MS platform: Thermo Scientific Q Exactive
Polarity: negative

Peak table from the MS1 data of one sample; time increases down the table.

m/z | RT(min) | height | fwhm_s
169.014 | 2.12 | 4.4e5 | 9
313.275 | 2.12 | 2.2e5 | 10
193.051 | 2.12 | 1.3e6 | 8
280.622 | 2.12 | 6.9e5 | 6
553.284 | 2.12 | 2.9e5 | 8
278.607 | 2.13 | 8.1e5 | 6
255.088 | 2.14 | 1.4e6 | 6
280.612 | 2.14 | 2.4e5 | 5
249.078 | 2.15 | 1.3e6 | 5
262.096 | 2.15 | 2.7e5 | 6
165.056 | 2.16 | 1.8e6 | 8
179.035 | 2.16 | 1.2e6 | 7
239.129 | 2.16 | 8.8e5 | 11
257.213 | 2.16 | 5.0e5 | 8
474.302 | 2.16 | 2.8e5 | 5
242.070 | 2.16 | 2.2e5 | 4
207.012 | 2.16 | 4.9e5 | 7
234.065 | 2.17 | 5.8e5 | 5
249.083 | 2.17 | 5.3e5 | 5
483.152 | 2.17 | 4.2e5 | 5
121.066 | 2.17 | 2.4e5 | 8
450.302 | 2.19 | 5.3e5 | 5
172.025 | 2.19 | 3.5e5 | 7
269.132 | 2.19 | 2.3e5 | 5
247.072 | 2.20 | 4.0e5 | 5
793.503 | 2.20 | 2.2e5 | 4
465.431 | 2.20 | 4.4e5 | 6
369.301 | 2.21 | 1.2e6 | 8
137.024 | 2.21 | 1.0e6 | 6
271.228 | 2.21 | 9.6e5 | 6
327.429 | 2.21 | 8.6e5 | 2
416.317 | 2.21 | 7.8e5 | 6
428.318 | 2.21 | 6.5e5 | 4
473.165 | 2.21 | 5.0e5 | 5
455.338 | 2.21 | 4.1e5 | 5
291.160 | 2.21 | 3.8e5 | 4
309.135 | 2.21 | 2.6e5 | 5
423.385 | 2.21 | 1.6e6 | 6
771.511 | 2.21 | 8.4e5 | 6
181.087 | 2.21 | 6.9e5 | 6
440.318 | 2.21 | 4.2e5 | 5
397.187 | 2.21 | 2.2e5 | 5
400.279 | 2.22 | 3.5e5 | 6
213.012 | 2.22 | 3.4e5 | 5
452.383 | 2.22 | 2.3e5 | 3
247.083 | 2.22 | 2.2e5 | 8
402.301 | 2.22 | 1.8e6 | 5
367.358 | 2.22 | 1.1e6 | 5
426.302 | 2.22 | 7.2e5 | 4
330.243 | 2.22 | 6.5e5 | 4
394.333 | 2.22 | 5.6e5 | 5
414.305 | 2.22 | 4.1e5 | 4
93.035 | 2.22 | 3.1e5 | 4
296.111 | 2.22 | 3.0e5 | 4
493.426 | 2.22 | 2.4e5 | 4
386.274 | 2.22 | 2.2e5 | 3
325.217 | 2.23 | 6.0e5 | 5
285.062 | 2.23 | 4.5e5 | 11
465.395 | 2.23 | 4.1e5 | 4
429.321 | 2.23 | 2.8e5 | 6
511.437 | 2.23 | 2.2e5 | 3
565.448 | 2.23 | 2.2e5 | 2
535.437 | 2.23 | 2.2e5 | 4
283.244 | 2.23 | 1.5e6 | 2
423.221 | 2.23 | 8.1e5 | 5
437.400 | 2.23 | 3.8e5 | 5
479.411 | 2.23 | 3.6e5 | 5
425.218 | 2.23 | 2.3e5 | 4
357.280 | 2.24 | 1.5e6 | 5
327.460 | 2.24 | 8.4e5 | 4
353.343 | 2.24 | 7.3e5 | 5
409.236 | 2.24 | 5.6e5 | 3
351.327 | 2.24 | 5.0e5 | 4
307.119 | 2.24 | 3.3e5 | 5
329.197 | 2.24 | 3.1e5 | 4
427.270 | 2.24 | 2.6e5 | 5
371.317 | 2.24 | 2.3e5 | 2
215.165 | 2.24 | 1.3e6 | 5
395.353 | 2.24 | 1.1e6 | 5
277.145 | 2.24 | 1.0e6 | 5
382.332 | 2.24 | 7.8e5 | 4
392.317 | 2.24 | 7.4e5 | 4
451.379 | 2.24 | 7.1e5 | 6
325.311 | 2.24 | 5.7e5 | 5
360.201 | 2.24 | 4.2e5 | 3
121.031 | 2.24 | 3.8e5 | 17
241.145 | 2.24 | 3.8e5 | 5
339.217 | 2.24 | 3.6e5 | 5
387.275 | 2.24 | 3.6e5 | 3
361.312 | 2.24 | 3.4e5 | 4
551.468 | 2.24 | 3.1e5 | 4
342.237 | 2.24 | 3.0e5 | 4
483.333 | 2.24 | 2.9e5 | 5
411.239 | 2.24 | 2.9e5 | 4
364.213 | 2.24 | 2.9e5 | 3
427.234 | 2.24 | 2.8e5 | 4
413.328 | 2.24 | 2.8e5 | 5
353.161 | 2.24 | 2.5e5 | 6
494.393 | 2.24 | 2.3e5 | 3
523.436 | 2.24 | 2.2e5 | 3
78.724 | 2.24 | 2.2e5 | 1
333.280 | 2.25 | 1.6e6 | 5
359.296 | 2.25 | 1.1e6 | 4
335.296 | 2.25 | 9.9e5 | 4
359.207 | 2.25 | 3.2e5 | 3
263.130 | 2.25 | 3.0e5 | 2
427.161 | 2.25 | 2.6e5 | 6
411.202 | 2.25 | 2.2e5 | 5
409.332 | 2.25 | 1.7e6 | 7
295.610 | 2.25 | 9.9e5 | 4
657.487 | 2.25 | 8.3e5 | 4
327.011 | 2.25 | 6.7e5 | 2
243.196 | 2.25 | 5.9e5 | 4
551.431 | 2.25 | 3.9e5 | 5
356.253 | 2.25 | 3.4e5 | 3
459.345 | 2.25 | 3.4e5 | 6
361.151 | 2.25 | 3.1e5 | 11
225.077 | 2.25 | 2.9e5 | 4
507.406 | 2.25 | 2.7e5 | 4
633.489 | 2.26 | 1.6e6 | 4
368.317 | 2.26 | 1.5e6 | 5
423.348 | 2.26 | 1.0e6 | 5
169.087 | 2.26 | 1.0e6 | 4
509.421 | 2.26 | 7.9e5 | 6
635.505 | 2.26 | 6.7e5 | 3
493.390 | 2.26 | 4.9e5 | 5
411.275 | 2.26 | 4.6e5 | 3
785.497 | 2.26 | 4.2e5 | 4
342.247 | 2.26 | 4.1e5 | 3
421.332 | 2.26 | 3.5e5 | 4
354.301 | 2.26 | 3.4e5 | 2
495.406 | 2.26 | 3.3e5 | 4
285.135 | 2.26 | 3.2e5 | 5
323.189 | 2.26 | 3.1e5 | 2
124.991 | 2.26 | 2.8e5 | 3
401.291 | 2.26 | 2.6e5 | 2
467.374 | 2.26 | 1.7e6 | 5
363.210 | 2.26 | 1.1e6 | 5
343.103 | 2.26 | 9.6e5 | 6
437.364 | 2.26 | 8.6e5 | 6
223.098 | 2.26 | 8.3e5 | 3
347.134 | 2.26 | 5.2e5 | 6
455.375 | 2.26 | 5.1e5 | 6
334.283 | 2.26 | 4.3e5 | 5
481.426 | 2.26 | 4.3e5 | 3
193.123 | 2.26 | 3.6e5 | 2
232.024 | 2.26 | 3.5e5 | 2
287.186 | 2.26 | 3.5e5 | 3
339.145 | 2.26 | 3.3e5 | 5
513.307 | 2.26 | 3.3e5 | 3
441.250 | 2.26 | 3.3e5 | 2
629.457 | 2.26 | 3.2e5 | 3
363.253 | 2.26 | 3.1e5 | 2
483.405 | 2.26 | 2.9e5 | 2
303.434 | 2.27 | 1.2e6 | 4
171.012 | 2.27 | 7.4e5 | 4
299.223 | 2.27 | 5.6e5 | 6
96.960 | 2.27 | 5.0e5 | 3
495.369 | 2.27 | 3.8e5 | 6
279.088 | 2.27 | 3.7e5 | 1
415.271 | 2.27 | 3.1e5 | 6
269.140 | 2.28 | 1.6e6 | 7
615.536 | 2.28 | 6.6e5 | 3
327.004 | 2.28 | 5.7e5 | 1
187.061 | 2.28 | 5.3e5 | 5
626.271 | 2.28 | 4.6e5 | 6
365.207 | 2.28 | 4.0e5 | 5
135.971 | 2.28 | 4.0e5 | 7
581.551 | 2.28 | 3.7e5 | 2
289.217 | 2.28 | 3.5e5 | 2
613.521 | 2.28 | 1.8e6 | 3
284.421 | 2.28 | 1.7e6 | 2
288.114 | 2.28 | 1.6e6 | 6
303.030 | 2.28 | 1.2e6 | 4
399.221 | 2.28 | 1.2e6 | 4
314.975 | 2.28 | 8.6e5 | 6
367.322 | 2.28 | 7.9e5 | 5
468.377 | 2.28 | 7.1e5 | 5
315.233 | 2.28 | 7.0e5 | 4
116.929 | 2.28 | 6.1e5 | 4
605.458 | 2.28 | 5.6e5 | 2
469.390 | 2.28 | 5.4e5 | 5
73.250 | 2.28 | 5.4e5 | 3
511.400 | 2.28 | 5.3e5 | 4
407.317 | 2.28 | 4.7e5 | 1
288.610 | 2.28 | 3.9e5 | 2
479.374 | 2.28 | 3.5e5 | 5
261.076 | 2.28 | 3.3e5 | 3
467.302 | 2.28 | 2.3e5 | 4
322.184 | 2.29 | 1.3e6 | 5
306.243 | 2.29 | 8.5e5 | 4
593.551 | 2.29 | 6.8e5 | 4
590.524 | 2.29 | 6.0e5 | 3
465.358 | 2.29 | 5.8e5 | 3
457.317 | 2.29 | 4.2e5 | 2
413.145 | 2.29 | 2.6e5 | 2
156.996 | 2.29 | 1.7e6 | 3
609.489 | 2.29 | 1.3e6 | 3
286.604 | 2.29 | 1.2e6 | 4
246.008 | 2.29 | 1.2e6 | 8
591.536 | 2.29 | 7.8e5 | 2
421.227 | 2.29 | 6.4e5 | 4
481.390 | 2.29 | 5.5e5 | 5
437.291 | 2.29 | 4.0e5 | 3
255.361 | 2.30 | 1.8e6 | 2
365.268 | 2.30 | 1.5e6 | 7
82.954 | 2.30 | 1.2e6 | 5
451.343 | 2.30 | 1.1e6 | 7
303.438 | 2.30 | 1.1e6 | 3
319.241 | 2.30 | 1.0e6 | 4
304.066 | 2.30 | 9.4e5 | 2
377.236 | 2.30 | 9.0e5 | 2
446.328 | 2.30 | 7.8e5 | 5
112.972 | 2.30 | 6.3e5 | 2
369.119 | 2.30 | 6.1e5 | 6
385.236 | 2.30 | 5.8e5 | 4
295.082 | 2.30 | 5.7e5 | 6
84.951 | 2.30 | 5.4e5 | 3
479.337 | 2.30 | 4.4e5 | 2
525.416 | 2.30 | 4.3e5 | 3
401.146 | 2.30 | 4.2e5 | 2
539.396 | 2.30 | 3.8e5 | 5
150.056 | 2.30 | 2.6e5 | 2
229.181 | 2.30 | 1.1e6 | 10
357.119 | 2.30 | 1.0e6 | 5
320.169 | 2.30 | 9.0e5 | 5
389.182 | 2.30 | 7.4e5 | 5
225.113 | 2.30 | 5.4e5 | 8
168.066 | 2.30 | 5.2e5 | 3
203.002 | 2.30 | 4.9e5 | 2
523.400 | 2.30 | 4.8e5 | 6
382.304 | 2.30 | 4.5e5 | 4
455.338 | 2.30 | 4.3e5 | 3
334.188 | 2.30 | 2.8e5 | 2
589.517 | 2.31 | 1.5e6 | 4
233.013 | 2.31 | 1.1e6 | 2
194.906 | 2.31 | 6.9e5 | 3
327.423 | 2.31 | 5.8e5 | 2
268.237 | 2.31 | 5.4e5 | 5
396.320 | 2.31 | 4.7e5 | 5
286.273 | 2.31 | 1.7e6 | 5
327.109 | 2.31 | 1.5e6 | 6
289.121 | 2.31 | 1.5e6 | 5
403.197 | 2.31 | 1.4e6 | 5
126.905 | 2.31 | 9.1e5 | 4
656.425 | 2.31 | 8.3e5 | 3
553.520 | 2.31 | 7.8e5 | 2
525.489 | 2.31 | 6.8e5 | 4
304.408 | 2.31 | 6.6e5 | 2
383.135 | 2.31 | 6.5e5 | 6
249.186 | 2.31 | 4.9e5 | 4
801.492 | 2.31 | 4.8e5 | 2
469.281 | 2.31 | 4.6e5 | 3
367.176 | 2.31 | 4.5e5 | 3
253.108 | 2.32 | 1.5e6 | 5
254.623 | 2.32 | 1.3e6 | 3
257.067 | 2.32 | 1.2e6 | 13
467.338 | 2.32 | 1.1e6 | 6
426.331 | 2.32 | 1.1e6 | 5
273.062 | 2.32 | 6.8e5 | 5
437.328 | 2.32 | 6.7e5 | 3
480.279 | 2.32 | 4.7e5 | 2
283.630 | 2.32 | 4.6e5 | 4
375.311 | 2.32 | 4.2e5 | 3
247.083 | 2.32 | 3.0e5 | 4
439.343 | 2.32 | 1.0e6 | 5
313.093 | 2.32 | 9.4e5 | 8
258.242 | 2.32 | 9.2e5 | 3
317.250 | 2.32 | 7.1e5 | 3
481.353 | 2.32 | 6.9e5 | 7
515.304 | 2.32 | 6.0e5 | 9
509.385 | 2.32 | 5.9e5 | 5
296.268 | 2.32 | 5.7e5 | 5
466.193 | 2.32 | 4.8e5 | 2
388.156 | 2.33 | 1.6e6 | 10
317.160 | 2.33 | 1.2e6 | 7
231.051 | 2.33 | 1.1e6 | 7
423.311 | 2.33 | 9.4e5 | 7
453.395 | 2.33 | 8.8e5 | 4
453.358 | 2.33 | 6.6e5 | 6
345.119 | 2.33 | 5.6e5 | 8
417.177 | 2.33 | 5.4e5 | 5
281.095 | 2.33 | 1.7e6 | 2
271.082 | 2.33 | 1.5e6 | 12
309.170 | 2.33 | 1.2e6 | 7
411.312 | 2.33 | 1.0e6 | 10
413.328 | 2.33 | 8.6e5 | 6
348.203 | 2.33 | 8.4e5 | 4
375.221 | 2.33 | 7.9e5 | 6
495.333 | 2.33 | 7.3e5 | 6
439.379 | 2.33 | 7.1e5 | 5
187.098 | 2.33 | 5.8e5 | 6
453.322 | 2.33 | 5.8e5 | 11
325.094 | 2.33 | 5.4e5 | 8
465.322 | 2.33 | 5.1e5 | 9
429.177 | 2.33 | 4.1e5 | 8
325.275 | 2.34 | 1.7e6 | 5
409.296 | 2.34 | 1.6e6 | 6
427.343 | 2.34 | 1.1e6 | 6
395.244 | 2.34 | 1.0e6 | 14
199.025 | 2.34 | 8.4e5 | 3
328.162 | 2.34 | 7.5e5 | 7
275.046 | 2.34 | 7.5e5 | 5
293.248 | 2.34 | 7.4e5 | 6
301.239 | 2.34 | 7.0e5 | 5
423.275 | 2.34 | 6.2e5 | 12
275.202 | 2.34 | 6.2e5 | 3
287.078 | 2.34 | 5.7e5 | 9
251.202 | 2.34 | 5.2e5 | 3
309.134 | 2.34 | 4.9e5 | 8
384.312 | 2.34 | 4.6e5 | 4
235.171 | 2.34 | 4.5e5 | 4
376.197 | 2.34 | 4.2e5 | 2
256.107 | 2.34 | 1.2e6 | 5
280.138 | 2.34 | 7.7e5 | 5
379.286 | 2.34 | 5.8e5 | 5
255.631 | 2.34 | 5.3e5 | 4
434.239 | 2.34 | 5.3e5 | 3
381.156 | 2.34 | 4.9e5 | 3
201.040 | 2.34 | 3.9e5 | 4
163.040 | 2.35 | 1.1e6 | 5
303.405 | 2.35 | 8.8e5 | 3
919.562 | 2.35 | 6.6e5 | 5
151.040 | 2.35 | 5.9e5 | 5
243.051 | 2.35 | 4.4e5 | 10
279.385 | 2.35 | 1.6e6 | 3
242.220 | 2.35 | 1.1e6 | 5
201.150 | 2.35 | 1.1e6 | 4
281.402 | 2.35 | 1.1e6 | 3
497.348 | 2.35 | 5.7e5 | 13
279.412 | 2.35 | 5.6e5 | 2
355.322 | 2.35 | 5.5e5 | 5
331.104 | 2.35 | 5.5e5 | 8
239.201 | 2.35 | 4.4e5 | 3
193.123 | 2.35 | 4.1e5 | 7
144.045 | 2.35 | 3.9e5 | 8
280.089 | 2.35 | 3.9e5 | 1
281.430 | 2.35 | 3.8e5 | 2
227.056 | 2.36 | 1.6e6 | 5
351.221 | 2.36 | 1.3e6 | 6
223.171 | 2.36 | 1.0e6 | 5
258.153 | 2.36 | 8.3e5 | 5
441.358 | 2.36 | 7.6e5 | 5
368.288 | 2.36 | 7.5e5 | 6
299.222 | 2.36 | 6.9e5 | 5
293.139 | 2.36 | 6.6e5 | 6
467.301 | 2.36 | 5.0e5 | 7
409.260 | 2.36 | 4.5e5 | 10
451.306 | 2.36 | 4.0e5 | 4
207.139 | 2.36 | 4.0e5 | 2
509.385 | 2.36 | 3.8e5 | 2
333.155 | 2.36 | 3.8e5 | 5
425.291 | 2.36 | 1.3e6 | 10
337.238 | 2.36 | 1.2e6 | 6
397.332 | 2.36 | 1.1e6 | 6
341.306 | 2.36 | 8.8e5 | 5
483.369 | 2.36 | 8.3e5 | 7
891.530 | 2.36 | 7.5e5 | 4
259.155 | 2.36 | 7.4e5 | 5
287.222 | 2.36 | 5.8e5 | 6
525.379 | 2.36 | 5.6e5 | 13
307.119 | 2.36 | 5.3e5 | 8
365.234 | 2.36 | 4.8e5 | 7
351.254 | 2.36 | 4.2e5 | 2
397.151 | 2.36 | 3.1e5 | 4
157.087 | 2.36 | 3.1e5 | 3
323.223 | 2.37 | 1.7e6 | 5
655.421 | 2.37 | 1.3e6 | 8
469.353 | 2.37 | 8.3e5 | 7
395.280 | 2.37 | 8.0e5 | 4
277.182 | 2.37 | 6.5e5 | 5
166.051 | 2.37 | 5.8e5 | 6
329.170 | 2.37 | 5.5e5 | 4
183.066 | 2.37 | 5.2e5 | 10
309.097 | 2.37 | 4.9e5 | 7
437.291 | 2.37 | 4.4e5 | 4
303.145 | 2.37 | 4.2e5 | 6
553.484 | 2.37 | 3.4e5 | 2
397.296 | 2.37 | 1.8e6 | 6
371.280 | 2.37 | 1.5e6 | 5
369.265 | 2.37 | 1.4e6 | 13
439.306 | 2.37 | 1.1e6 | 7
427.306 | 2.37 | 1.0e6 | 16
341.170 | 2.37 | 7.0e5 | 6
273.207 | 2.37 | 5.0e5 | 4
439.379 | 2.37 | 4.1e5 | 2
253.123 | 2.38 | 1.1e6 | 5
195.139 | 2.38 | 6.5e5 | 5
179.012 | 2.38 | 6.2e5 | 9
446.276 | 2.38 | 5.1e5 | 4
265.108 | 2.38 | 5.1e5 | 4
314.206 | 2.38 | 4.1e5 | 5
382.268 | 2.38 | 4.0e5 | 4
327.290 | 2.38 | 3.9e5 | 2
225.113 | 2.38 | 3.7e5 | 6
351.181 | 2.38 | 3.5e5 | 2
116.929 | 2.38 | 3.2e5 | 4
245.140 | 2.38 | 7.4e5 | 9
214.189 | 2.38 | 6.8e5 | 4
211.098 | 2.38 | 5.0e5 | 9
